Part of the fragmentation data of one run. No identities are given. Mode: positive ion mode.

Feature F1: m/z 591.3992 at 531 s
89.0630, 2.01
133.0873, 3.80
144.0764, 0.94
166.0944, 0.93
172.1101, 0.77
177.1157, 1.67
183.2132, 0.88
188.1057, 1.10
221.1407, 0.86
289.1664, 2.66
333.1935, 5.22
377.2215, 3.28
399.2773, 1.00
421.2455, 1.55
588.0488, 1.21
588.3912, 1.60
588.8945, 1.10
591.3994, 100.00

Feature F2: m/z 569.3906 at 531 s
89.0612, 2.95
117.0922, 0.76
124.0822, 1.76
133.0892, 5.42
144.0781, 1.85
177.1153, 2.09
188.1136, 0.82
221.1413, 0.75
289.1667, 2.96
333.1882, 1.84
334.2024, 0.94
375.2031, 1.20
377.2222, 3.79
421.2494, 0.90
429.2827, 0.77
566.3788, 1.07
566.8774, 2.49
569.3864, 100.00

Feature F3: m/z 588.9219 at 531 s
89.0608, 37.70
117.0947, 15.32
124.0842, 15.17
133.0887, 82.91
144.0761, 26.22
150.0980, 15.17
166.0959, 28.56
177.1145, 22.97
221.1422, 19.74
289.1670, 52.88
331.1856, 20.18
333.1944, 100.00
334.1976, 20.32
377.2197, 56.69
419.2347, 20.76
421.2483, 19.59
443.2972, 15.32
587.3848, 41.97

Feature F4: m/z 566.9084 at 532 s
89.0606, 51.42
117.0963, 19.35
124.0825, 26.73
133.0877, 100.00
144.0789, 19.20
166.0940, 18.76
177.1137, 59.81
188.1063, 34.28
221.1416, 18.62
282.2859, 19.95
289.1665, 72.66
333.1902, 85.99
377.2195, 83.01
399.2812, 17.29
413.2970, 17.43
419.2256, 22.45
421.2397, 21.26
467.3877, 17.43

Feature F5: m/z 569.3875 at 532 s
89.0618, 1.24
117.0923, 0.85
133.0874, 3.50
144.0813, 0.74
166.0940, 1.03
177.1126, 0.92
188.1082, 0.92
289.1666, 2.92
333.1949, 4.69
334.2006, 0.71
375.2028, 0.77
377.2213, 3.53
378.2269, 0.81
413.2931, 1.05
419.2288, 1.31
421.2463, 0.80
566.3795, 1.55
569.3859, 100.00

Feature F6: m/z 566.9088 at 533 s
89.0602, 23.23
117.0921, 14.95
124.0834, 12.87
133.0884, 92.82
144.0777, 17.65
172.1117, 12.76
177.1150, 32.91
282.2851, 12.96
289.1673, 33.01
310.3185, 13.66
333.1956, 100.00
375.2017, 14.55
377.2208, 75.59
378.2159, 12.26
413.2921, 14.76
419.2346, 28.42
421.2493, 23.54
443.3080, 15.05

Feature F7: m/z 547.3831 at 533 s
89.0623, 60.69
102.0694, 26.43
107.0715, 26.80
117.0942, 20.75
124.0848, 22.31
133.0839, 42.46
144.0803, 35.22
166.0937, 32.87
177.1156, 88.65
289.1673, 92.79
333.1926, 100.00
375.2042, 39.14
377.2226, 70.05
399.2767, 26.43
544.0264, 26.80
544.3653, 34.06
544.8588, 24.65
545.3741, 27.40

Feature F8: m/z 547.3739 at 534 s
89.0614, 1.57
133.0872, 4.53
177.1151, 1.58
221.1426, 0.80
289.1646, 2.41
333.1954, 4.68
334.1998, 0.91
375.2050, 1.50
377.2212, 2.59
378.2242, 0.98
413.2948, 1.25
419.2303, 1.24
421.2497, 0.86
463.2567, 0.84
544.0291, 1.09
544.3646, 2.10
544.8707, 0.89
547.3723, 100.00

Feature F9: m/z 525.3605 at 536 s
87.0466, 1.19
89.0613, 2.30
117.0919, 1.76
133.0887, 4.05
177.1157, 2.04
221.1425, 1.65
289.1685, 4.73
333.1937, 6.77
375.2099, 1.45
377.2209, 4.01
378.2206, 1.17
413.2912, 1.12
419.2321, 1.21
522.3445, 1.29
522.6066, 30.00
522.8520, 1.35
523.6110, 12.98
525.3590, 100.00

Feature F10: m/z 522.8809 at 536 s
85.1041, 20.27
89.0613, 53.17
102.0682, 35.90
117.0898, 21.59
133.0877, 57.80
144.0787, 17.12
166.0969, 17.44
172.1079, 20.10
177.1163, 52.18
289.1673, 81.54
333.1938, 100.00
334.1990, 25.75
375.2054, 41.38
377.2180, 79.43
385.2642, 25.43
413.2954, 20.27
419.2302, 20.44
421.2505, 27.25

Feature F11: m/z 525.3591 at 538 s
85.1033, 0.77
89.0624, 1.62
133.0876, 3.61
144.0780, 0.82
177.1140, 2.00
289.1692, 3.07
333.1906, 3.60
375.2016, 0.90
377.2209, 4.04
385.2687, 0.99
419.2383, 1.43
421.2552, 0.81
443.3066, 0.78
522.3357, 0.89
522.6043, 26.61
522.8481, 1.56
523.6089, 12.04
525.3591, 100.00

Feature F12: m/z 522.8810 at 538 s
89.0620, 38.86
117.0919, 48.47
133.0879, 47.29
144.0810, 25.52
177.1133, 20.37
270.3234, 25.05
289.1685, 80.57
333.1931, 97.65
375.2029, 29.26
377.2213, 100.00
399.2767, 24.11
413.2884, 18.04
419.2435, 24.82
421.2419, 20.84
463.2573, 31.86
520.6022, 19.66

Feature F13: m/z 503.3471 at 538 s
89.0613, 2.20
133.0879, 4.68
166.0940, 1.70
177.1167, 2.17
221.1400, 1.15
289.1671, 3.84
290.1740, 1.10
333.1903, 7.15
334.1971, 1.16
375.2107, 1.46
377.2189, 3.62
378.2227, 1.09
429.2862, 1.51
443.3069, 1.26
500.3414, 2.03
500.8325, 1.49
501.8435, 1.68
503.3450, 100.00

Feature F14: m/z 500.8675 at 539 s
89.0617, 33.23
117.0929, 14.98
133.0887, 51.61
177.1161, 19.87
203.0570, 22.31
289.1680, 57.67
333.1939, 100.00
375.2033, 29.15
377.2221, 70.51
378.2206, 19.54
413.2912, 17.92
419.2308, 23.62
421.2474, 17.75
429.2858, 27.37
481.2693, 12.54
499.3329, 19.38

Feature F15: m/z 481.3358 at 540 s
80.0552, 2.53
87.0460, 2.04
89.0634, 2.15
133.0898, 9.34
177.1160, 3.21
289.1617, 2.90
333.1917, 2.66
375.2099, 2.33
377.2185, 2.07
481.3311, 100.00

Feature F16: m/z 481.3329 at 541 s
89.0629, 3.82
133.0901, 3.58
177.1152, 2.53
289.1674, 5.33
333.1935, 5.72
375.2036, 1.96
377.2115, 5.41
421.2428, 2.16
444.3120, 2.07
478.3223, 3.14
481.3330, 100.00

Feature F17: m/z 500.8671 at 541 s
89.0575, 50.00
133.0863, 76.86
144.0785, 44.43
177.1166, 43.53
289.1636, 68.07
333.1968, 100.00
377.2157, 76.86
378.2296, 50.00
419.2335, 42.14
421.2412, 35.18
481.2639, 58.35
499.3217, 54.64

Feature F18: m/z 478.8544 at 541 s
89.0587, 30.20
102.0665, 35.30
133.0886, 44.31
289.1680, 30.59
333.1955, 100.00
377.2189, 80.37
419.2288, 32.93

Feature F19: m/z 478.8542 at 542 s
117.0917, 50.24
133.0882, 62.01
289.1700, 58.84
333.1963, 56.15
375.1991, 46.00
377.2166, 100.00
378.2275, 44.38

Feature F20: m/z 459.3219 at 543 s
133.0889, 11.38
177.1148, 7.61
289.1676, 7.68
377.2202, 8.03
420.7734, 5.21
456.8080, 5.69
457.3362, 5.49
459.3187, 100.00

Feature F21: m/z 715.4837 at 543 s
133.0859, 4.54
289.1668, 5.89
333.1885, 3.44
575.5098, 3.31
599.5193, 3.00
712.9666, 2.96
715.4828, 100.00

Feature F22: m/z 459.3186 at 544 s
133.0907, 6.61
333.1930, 4.69
420.2801, 4.80
456.8055, 5.33
459.3180, 100.00

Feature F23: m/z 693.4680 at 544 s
89.0623, 1.31
133.0862, 5.03
221.1393, 1.42
265.1952, 1.46
289.1684, 4.32
290.1692, 1.49
333.1923, 4.25
375.2068, 1.46
690.9625, 1.72
693.4679, 100.00

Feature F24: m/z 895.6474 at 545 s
89.0619, 0.55
133.0876, 0.53
271.2665, 0.58
891.6900, 0.67
892.7066, 0.89
895.6478, 100.00

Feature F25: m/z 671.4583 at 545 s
89.0609, 2.57
102.0670, 0.83
117.0897, 0.86
133.0887, 2.76
144.0774, 0.87
155.1876, 0.87
177.1140, 1.03
221.1437, 0.93
287.2057, 1.03
289.1654, 2.68
333.1942, 3.24
334.1892, 1.07
375.2099, 0.92
377.2220, 2.64
575.5145, 1.06
668.4149, 0.92
668.9484, 0.92
671.4559, 100.00

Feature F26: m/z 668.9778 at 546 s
83.0875, 28.56
89.0618, 39.58
124.0837, 24.11
133.0860, 100.00
144.0781, 53.56
155.1824, 37.50
166.0919, 34.23
177.1162, 55.66
179.1023, 33.33
221.1410, 47.02
289.1621, 73.83
333.1870, 51.17
377.2210, 38.40
385.2567, 25.59
419.2330, 24.11
622.0311, 29.76
667.4221, 44.65

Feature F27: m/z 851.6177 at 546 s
89.0629, 0.82
851.6206, 100.00

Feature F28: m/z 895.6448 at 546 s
133.0884, 2.41
503.8402, 1.84
891.7115, 2.09
893.6623, 1.82
895.6493, 100.00

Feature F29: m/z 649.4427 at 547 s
89.0604, 1.68
97.1042, 1.05
102.0694, 1.29
124.0806, 1.07
133.0881, 3.37
166.0944, 0.86
177.1126, 2.12
243.2406, 0.84
245.1449, 0.61
289.1682, 2.57
333.1930, 1.90
334.1924, 0.61
337.1113, 1.03
377.2231, 1.17
419.2247, 0.73
646.4297, 0.99
646.9319, 0.74
649.4417, 100.00

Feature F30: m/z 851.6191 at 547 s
649.4474, 0.66
649.9388, 0.79
851.6207, 100.00

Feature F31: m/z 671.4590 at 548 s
133.0878, 8.07
289.1620, 5.62
333.1880, 7.36
341.3083, 5.42
377.2188, 4.34
575.5211, 6.90
577.5208, 7.21
668.4399, 4.29
669.3488, 4.65
671.4537, 100.00

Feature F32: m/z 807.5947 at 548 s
133.0864, 0.64
184.0767, 1.01
807.5919, 100.00

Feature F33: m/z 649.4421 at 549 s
89.0611, 1.70
117.0918, 1.35
124.0778, 1.24
133.0855, 3.14
144.0739, 1.07
177.1149, 1.54
289.1662, 3.89
290.1713, 1.06
333.1932, 3.45
337.1071, 4.62
377.2196, 1.13
647.4430, 1.15
649.4412, 100.00

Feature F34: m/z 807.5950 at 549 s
804.0256, 0.71
807.5918, 100.00

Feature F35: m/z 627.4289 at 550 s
89.0626, 2.35
133.0880, 2.28
144.0804, 1.72
177.1168, 1.20
188.1062, 0.96
195.1217, 0.72
289.1653, 3.14
333.1918, 2.78
375.2054, 1.40
377.2184, 2.14
389.2549, 1.04
419.2339, 1.26
542.0166, 1.30
613.3451, 0.76
624.0408, 8.14
625.0439, 1.77
627.4280, 100.00

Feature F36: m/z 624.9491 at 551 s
475.9999, 2.57
477.9957, 4.14
540.0125, 9.53
558.0256, 3.53
622.0381, 100.00
623.0416, 16.17

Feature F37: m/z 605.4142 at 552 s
89.0600, 1.07
133.0861, 2.24
144.0795, 0.65
177.1147, 2.55
221.1466, 1.06
289.1661, 2.72
290.1754, 0.60
333.1967, 2.38
375.2014, 1.20
377.2212, 1.14
419.2319, 0.72
423.3483, 1.04
463.2576, 0.75
602.4057, 0.69
602.9153, 0.71
605.4138, 100.00

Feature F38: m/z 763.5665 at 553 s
184.0736, 1.51
365.1411, 0.60
597.4140, 0.77
598.4199, 0.69
759.5263, 0.66
760.0130, 3.75
760.5070, 3.05
760.6151, 0.71
761.6138, 0.62
763.5647, 100.00

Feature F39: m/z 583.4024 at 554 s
89.0642, 0.85
133.0881, 3.77
144.0755, 0.91
177.1137, 1.59
178.1192, 0.95
188.1015, 0.99
289.1628, 1.41
331.1753, 0.63
333.1917, 0.99
375.2025, 0.75
377.2195, 1.76
419.2300, 1.10
580.3622, 0.65
580.8937, 0.85
583.4003, 100.00

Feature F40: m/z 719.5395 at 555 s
577.5228, 0.55
715.9837, 2.67
716.4913, 1.31
716.9702, 0.57
719.5390, 100.00

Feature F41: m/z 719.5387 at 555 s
133.0854, 0.72
575.5093, 1.71
576.5228, 0.98
577.5223, 0.78
621.4810, 0.80
715.4808, 0.59
715.9851, 5.30
716.4799, 3.94
716.9849, 0.87
719.5392, 100.00

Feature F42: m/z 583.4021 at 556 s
89.0620, 1.90
133.0875, 7.20
166.0970, 2.42
177.1133, 2.23
203.0580, 1.83
289.1665, 1.83
397.3768, 1.86
583.4019, 100.00

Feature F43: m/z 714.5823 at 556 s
85.1019, 31.03
89.0600, 29.47
133.0880, 91.21
161.1201, 26.03
177.1149, 100.00
183.2131, 44.19
371.2258, 39.82
553.4409, 30.71
575.5162, 41.38
577.5253, 25.07
597.4241, 58.30
627.4308, 29.15
711.4417, 50.78
714.5912, 36.99

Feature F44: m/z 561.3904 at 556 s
89.0613, 2.77
133.0858, 2.18
166.0900, 1.02
177.1171, 1.58
221.1403, 1.02
289.1669, 4.27
333.1916, 1.66
375.2021, 1.26
377.2226, 0.90
558.8790, 1.10
561.3877, 100.00

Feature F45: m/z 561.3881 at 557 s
87.0463, 1.26
89.0632, 1.37
133.0860, 1.95
144.0796, 3.12
177.1149, 1.96
282.2786, 2.19
289.1695, 4.97
331.1700, 1.35
333.1952, 2.65
377.2196, 1.75
559.3995, 1.89
559.5255, 1.15
561.3881, 100.00

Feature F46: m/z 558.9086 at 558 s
87.0491, 37.60
89.0584, 43.02
133.0853, 100.00
144.0769, 32.93
177.1134, 33.33
289.1707, 43.41
333.1929, 49.61

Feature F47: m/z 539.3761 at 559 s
89.0631, 2.67
102.0704, 1.63
133.0867, 3.84
177.1162, 1.80
289.1637, 3.50
331.1743, 1.69
333.1918, 3.36
536.3664, 1.37
536.6244, 2.57
537.6227, 1.33
539.3733, 100.00

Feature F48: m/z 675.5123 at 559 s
575.5077, 1.44
577.5266, 1.35
583.4016, 0.75
605.4179, 0.82
671.9578, 10.68
672.4598, 5.92
672.9573, 2.34
673.4640, 0.92
675.5128, 100.00

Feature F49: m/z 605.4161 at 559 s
177.1139, 1.76
289.1673, 2.37
333.1910, 2.68
377.2198, 2.41
421.2470, 1.16
603.4203, 1.70
605.4147, 100.00

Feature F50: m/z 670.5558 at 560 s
89.0615, 42.62
113.1345, 45.32
133.0896, 100.00
134.0887, 35.89
177.1128, 64.14
289.1727, 35.42
333.1972, 50.68
509.4126, 43.52
575.5074, 74.44
583.8948, 35.42
667.4124, 84.31
668.4188, 77.17
670.5491, 40.35

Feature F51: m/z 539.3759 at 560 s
133.0854, 6.84
134.0875, 2.50
177.1140, 4.28
203.0617, 2.47
282.2872, 2.34
333.1974, 4.04
536.6155, 5.64
537.6257, 2.65
539.3737, 100.00

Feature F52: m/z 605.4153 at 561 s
377.2156, 2.33
603.4173, 2.55
605.4152, 100.00

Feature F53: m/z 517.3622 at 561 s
83.0873, 2.15
133.0873, 2.31
184.0761, 2.29
289.1659, 2.23
333.1917, 2.42
401.2323, 3.96
479.2748, 5.54
517.3615, 100.00

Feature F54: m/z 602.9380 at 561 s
337.1089, 100.00

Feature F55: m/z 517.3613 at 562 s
89.0593, 4.03
133.0860, 4.70
184.0764, 3.67
517.3618, 100.00

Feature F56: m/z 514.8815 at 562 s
177.1135, 75.39
289.1703, 100.00
333.1907, 58.45

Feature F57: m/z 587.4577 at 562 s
561.3876, 1.57
561.8883, 1.50
583.3940, 1.16
583.9039, 11.25
584.4032, 13.51
584.9055, 5.42
585.4150, 3.73
587.4576, 100.00

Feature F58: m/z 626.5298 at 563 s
89.0597, 4.82
102.0690, 2.27
124.0807, 2.47
133.0878, 9.84
177.1134, 3.64
333.1896, 2.03
415.9797, 2.73
476.9997, 3.23
478.0013, 2.90
478.9980, 3.32
541.0139, 11.41
542.0211, 3.40
585.4246, 3.25
622.0327, 2.10
623.0409, 100.00
623.3799, 3.03
624.0414, 24.88

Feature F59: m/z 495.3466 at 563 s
133.0876, 5.26
495.3467, 100.00

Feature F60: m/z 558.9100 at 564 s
133.0864, 31.13
289.1698, 61.52
333.1943, 100.00
334.1928, 27.61
377.2270, 50.68
413.2948, 28.32

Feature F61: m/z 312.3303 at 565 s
88.0774, 12.60
149.0614, 4.39
312.3298, 100.00

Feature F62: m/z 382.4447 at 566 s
109.1021, 3.31
121.1048, 3.50
135.1208, 2.94
147.1179, 10.74
161.1363, 8.07
229.2010, 2.61
382.4470, 100.00

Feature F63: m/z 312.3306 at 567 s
88.0781, 13.50
105.0355, 5.05
312.3299, 100.00

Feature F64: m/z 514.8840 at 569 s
133.0857, 80.27
289.1638, 85.21
333.1954, 100.00

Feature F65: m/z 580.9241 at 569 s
133.0866, 59.52
177.1131, 32.32
289.1643, 52.05
333.1950, 45.24
377.2187, 64.65
579.3541, 100.00

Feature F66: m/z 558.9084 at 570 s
133.0882, 100.00
289.1700, 48.66
333.1902, 61.47
377.2132, 33.79
378.2221, 29.05
419.2343, 42.58
422.2482, 27.03

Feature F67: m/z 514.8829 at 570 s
375.2007, 100.00

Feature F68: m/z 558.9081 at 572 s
133.0882, 100.00
177.1160, 66.89
289.1655, 70.41
333.1886, 67.63
377.2182, 83.79
557.4000, 60.55

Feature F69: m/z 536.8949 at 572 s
117.0930, 45.41
133.0899, 84.42
166.0884, 40.82
203.0578, 48.17
282.2855, 44.51
289.1667, 59.62
333.1913, 74.32
377.2207, 100.00
421.2494, 61.91
525.2953, 49.07
535.3347, 45.41

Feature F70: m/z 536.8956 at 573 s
89.0656, 43.17
133.0830, 59.54
177.1134, 57.36
221.1459, 49.19
282.2659, 54.08
333.1955, 64.47
377.2181, 100.00
421.2423, 80.32
535.3331, 43.17

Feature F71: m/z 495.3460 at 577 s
149.1336, 3.50
184.0760, 6.05
185.0099, 3.21
225.0426, 3.30
332.1553, 6.14
333.1952, 3.42
335.2690, 4.45
377.2165, 5.60
493.2330, 3.50
495.3454, 100.00

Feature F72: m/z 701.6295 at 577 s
105.0707, 3.67
131.0882, 3.53
355.3008, 5.62
384.3309, 100.00
385.3340, 30.35
401.3016, 3.07
401.3586, 47.63
402.3568, 11.94
575.5096, 4.72
577.5267, 4.30
578.5287, 3.74
665.6066, 31.62
666.6053, 15.64
667.6190, 4.22
698.4789, 7.13
698.9745, 5.70
699.4863, 10.30
699.9861, 14.38

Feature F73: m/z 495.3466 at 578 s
494.5747, 10.96
495.3463, 100.00
495.5793, 6.98

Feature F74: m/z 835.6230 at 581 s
133.0885, 1.33
575.5104, 1.33
577.5167, 1.28
599.4392, 2.08
835.6214, 100.00

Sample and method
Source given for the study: food metagenome
MS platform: maXis
Study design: Global FoodOmics survey of metabolites in many fruits and vegetables, extracted with ethanol. Each run is a different food item, with no experimental treatment groups, plus blanks and a standard mix.
Preparation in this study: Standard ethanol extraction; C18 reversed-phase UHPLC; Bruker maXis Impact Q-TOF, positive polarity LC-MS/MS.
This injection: treatment: raw; extract: ethanol; method: C18 RP-UHPLC, positive mode, maXis Impact; material: white asparagus
Project: GFOP - Food - Plate12 fruit vegetable
Repository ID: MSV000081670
